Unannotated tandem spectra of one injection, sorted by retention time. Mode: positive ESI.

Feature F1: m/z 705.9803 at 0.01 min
518.0061,6
582.0174,6
602.0229,51
603.0255,8
622.0263,7
644.0123,100
645.0147,17
645.9988,6
685.9747,13
705.9777,59

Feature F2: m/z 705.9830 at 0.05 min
84.9585,6
582.0147,12
602.0243,43
603.0282,12
644.0122,100
645.0112,8
659.9861,7
685.9721,10
686.9781,5
705.9803,90

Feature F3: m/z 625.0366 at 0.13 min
477.9889,4
540.0062,11
622.0291,100
623.0323,19

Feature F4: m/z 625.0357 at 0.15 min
477.9895,5
540.0061,12
622.0286,100
623.0316,19

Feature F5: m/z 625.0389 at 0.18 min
477.9893,5
540.0062,12
622.0291,100
623.0320,19

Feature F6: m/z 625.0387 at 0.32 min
477.9889,4
540.0057,12
622.0284,100
623.0311,19

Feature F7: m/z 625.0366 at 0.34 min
477.9891,5
540.0060,12
622.0286,100
623.0316,19

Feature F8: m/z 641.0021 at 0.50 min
203.2964,15
582.0213,21
602.0218,100
603.0325,12

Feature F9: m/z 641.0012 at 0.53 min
135.0042,14
602.0197,100
603.0234,26

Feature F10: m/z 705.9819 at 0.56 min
84.9598,8
581.9991,7
602.0192,43
603.0261,11
644.0130,74
645.0104,14
685.9787,11
686.9827,5
705.9800,100

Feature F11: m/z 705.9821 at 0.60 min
455.9872,7
538.0016,5
582.0117,12
602.0200,49
603.0286,6
622.0297,10
644.0106,100
645.0142,7
685.9785,8
705.9830,79

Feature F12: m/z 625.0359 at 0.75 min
477.9894,5
540.0060,13
622.0291,100
623.0322,19

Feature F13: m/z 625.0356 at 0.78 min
477.9893,5
540.0059,12
558.0170,4
622.0285,100
623.0315,19

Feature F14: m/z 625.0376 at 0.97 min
477.9893,5
540.0063,12
558.0175,4
622.0287,100
623.0313,19

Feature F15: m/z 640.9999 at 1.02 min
582.0114,20
602.0230,100
603.0305,17
637.9716,11

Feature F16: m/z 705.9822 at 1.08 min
84.9592,7
582.0318,8
602.0207,42
603.0225,12
622.0283,10
639.9655,5
644.0105,100
645.0074,18
665.9888,4
685.9704,7
705.9812,76

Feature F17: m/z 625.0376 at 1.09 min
477.9893,4
540.0062,11
622.0286,100
623.0317,18

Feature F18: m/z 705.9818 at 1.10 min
84.9613,8
582.0122,7
602.0218,63
603.0305,7
644.0107,70
645.0140,19
646.0192,6
685.9745,15
689.9894,5
705.9808,100

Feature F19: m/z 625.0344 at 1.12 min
477.9895,4
540.0063,11
622.0287,100
623.0319,18

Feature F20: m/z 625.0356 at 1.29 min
477.9899,5
540.0067,12
622.0289,100
623.0319,19

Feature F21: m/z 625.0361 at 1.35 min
477.9900,5
540.0068,12
622.0289,100
623.0315,19

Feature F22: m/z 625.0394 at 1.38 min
477.9895,4
540.0060,11
622.0287,100
623.0319,18

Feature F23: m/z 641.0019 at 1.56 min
582.0303,18
602.0237,100
603.0317,20

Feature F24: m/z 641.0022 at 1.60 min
582.0121,12
602.0192,100
603.0255,15
604.0231,12

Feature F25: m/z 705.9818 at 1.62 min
84.9604,8
582.0252,7
602.0233,56
603.0280,8
619.9730,5
622.0225,9
644.0094,100
645.0063,17
685.9759,12
705.9788,90

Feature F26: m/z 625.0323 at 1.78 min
477.9888,4
540.0056,11
622.0284,100
623.0316,19

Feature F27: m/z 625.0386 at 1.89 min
477.9892,5
540.0063,13
558.0169,4
622.0289,100
623.0322,18

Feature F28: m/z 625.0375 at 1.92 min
477.9897,5
540.0065,12
558.0166,4
622.0290,100
623.0315,19

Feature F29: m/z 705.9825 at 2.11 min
84.9616,11
582.0163,13
602.0251,52
603.0253,11
644.0125,100
645.0120,13
685.9924,5
703.9951,7
705.9808,87

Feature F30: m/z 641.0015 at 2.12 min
602.0212,100

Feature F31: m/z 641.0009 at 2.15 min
602.0238,100
603.0205,21

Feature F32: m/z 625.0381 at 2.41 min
477.9898,5
540.0060,12
622.0289,100
623.0315,18

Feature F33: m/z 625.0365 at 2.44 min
477.9896,5
540.0061,12
558.0170,4
622.0289,100
623.0316,18

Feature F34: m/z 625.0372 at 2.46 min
477.9893,5
540.0063,12
558.0170,4
622.0287,100
623.0316,19

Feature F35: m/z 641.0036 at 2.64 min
119.8440,30
602.0245,100
603.0364,30

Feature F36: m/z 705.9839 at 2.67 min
582.0111,5
602.0222,32
622.0243,10
644.0083,100
645.0085,13
646.0198,7
685.9695,9
705.9808,73

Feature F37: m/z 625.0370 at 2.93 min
477.9897,5
540.0057,12
622.0288,100
623.0321,18

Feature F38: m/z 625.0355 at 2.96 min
477.9893,5
540.0054,12
558.0168,4
622.0286,100
623.0316,19

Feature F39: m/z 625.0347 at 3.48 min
477.9898,5
540.0064,11
622.0286,100
623.0317,18

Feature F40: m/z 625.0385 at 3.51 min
477.9896,4
540.0059,11
622.0289,100
623.0315,18

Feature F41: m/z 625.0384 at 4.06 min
477.9891,4
540.0059,11
622.0287,100
623.0316,19

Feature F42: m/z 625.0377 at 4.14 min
477.9896,5
540.0061,12
622.0286,100
623.0318,19

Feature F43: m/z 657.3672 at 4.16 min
134.0878,3
657.3687,100

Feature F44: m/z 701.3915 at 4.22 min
622.0330,4
644.0107,26
645.0213,3
701.3947,100

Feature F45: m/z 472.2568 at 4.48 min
89.0605,7
133.0847,5
135.0052,3
469.7454,7
472.2559,100

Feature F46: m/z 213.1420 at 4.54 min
77.0036,6
95.0065,30
100.0217,6
111.0370,100
112.0374,8
113.0169,38
127.0317,33
129.0477,77
130.0481,9
131.0269,12
145.0426,20
179.0999,13
193.1142,5
195.1308,15
196.1346,4
197.1093,10
213.1408,16

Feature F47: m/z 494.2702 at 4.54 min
133.0858,6
491.2757,5
494.2712,100

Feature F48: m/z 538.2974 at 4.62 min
537.3202,7
538.2966,100
538.7961,46

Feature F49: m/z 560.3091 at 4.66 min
201.0614,6
560.3097,100

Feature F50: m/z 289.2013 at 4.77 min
84.9599,8
104.9828,9
117.0694,6
118.9983,11
121.0136,100
122.0119,26
122.9894,5
132.9616,7
137.0091,72
138.0054,6
139.0045,10
140.9841,10
153.0045,39
154.0014,8
155.0196,14
156.9940,6
162.9770,7
171.0136,30
205.1071,7
265.0757,10

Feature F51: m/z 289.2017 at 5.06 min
84.9598,7
104.9836,9
118.9983,21
121.0129,100
122.0132,9
122.9927,6
123.0074,5
137.0082,86
138.0066,9
153.0040,55
154.0032,8
155.0197,17
171.0121,26
247.0688,5

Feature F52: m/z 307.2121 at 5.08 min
119.0001,13
121.0130,100
122.0149,13
122.9947,6
123.0113,9
137.0083,78
138.0078,5
139.0051,11
153.0027,43
154.0052,5
155.0193,23
171.0165,25
173.0108,13
205.1061,12
223.1169,6
225.0423,8
239.1141,5
247.0612,5
305.1607,6

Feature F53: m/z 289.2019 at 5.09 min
104.9841,5
114.9526,4
118.9982,20
121.0137,100
122.0118,7
122.9905,8
123.0110,10
124.9883,4
137.0079,81
138.0105,9
153.0031,46
154.0024,8
155.0183,13
171.0136,31
172.0169,4
173.0162,4
219.0708,5

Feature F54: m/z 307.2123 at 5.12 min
119.0001,7
121.0135,100
122.0143,9
122.9941,4
123.0101,6
137.0086,53
138.0096,11
153.0036,41
155.0171,13
171.0140,33
172.0182,6
205.1067,7
223.1152,5

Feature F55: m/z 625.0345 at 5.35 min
477.9899,4
540.0063,11
622.0289,100
623.0315,18

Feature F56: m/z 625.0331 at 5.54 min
477.9894,4
540.0060,11
622.0285,100
623.0316,19

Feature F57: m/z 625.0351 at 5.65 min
477.9886,5
540.0061,11
622.0287,100
623.0317,19

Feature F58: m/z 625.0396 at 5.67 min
477.9892,4
540.0057,11
622.0284,100
623.0316,19

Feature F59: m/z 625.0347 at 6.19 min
477.9884,4
540.0060,11
622.0287,100
623.0315,19

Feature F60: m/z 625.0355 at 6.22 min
477.9892,4
540.0060,12
622.0287,100
623.0316,18

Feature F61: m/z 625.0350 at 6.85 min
477.9899,4
540.0063,12
622.0287,100
623.0318,18

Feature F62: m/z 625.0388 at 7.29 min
477.9893,5
540.0057,12
622.0287,100
623.0319,18

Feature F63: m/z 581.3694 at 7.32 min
184.0736,12
223.9627,3
558.0184,4
579.3422,4
581.3660,100

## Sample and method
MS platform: maXis
This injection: blank or medium control
Sample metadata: material: food; extract: ethanol; method: C18 RP-UPLC, Bruker maXis Impact QTOF
Study: ONR - Human Diet - QTOF
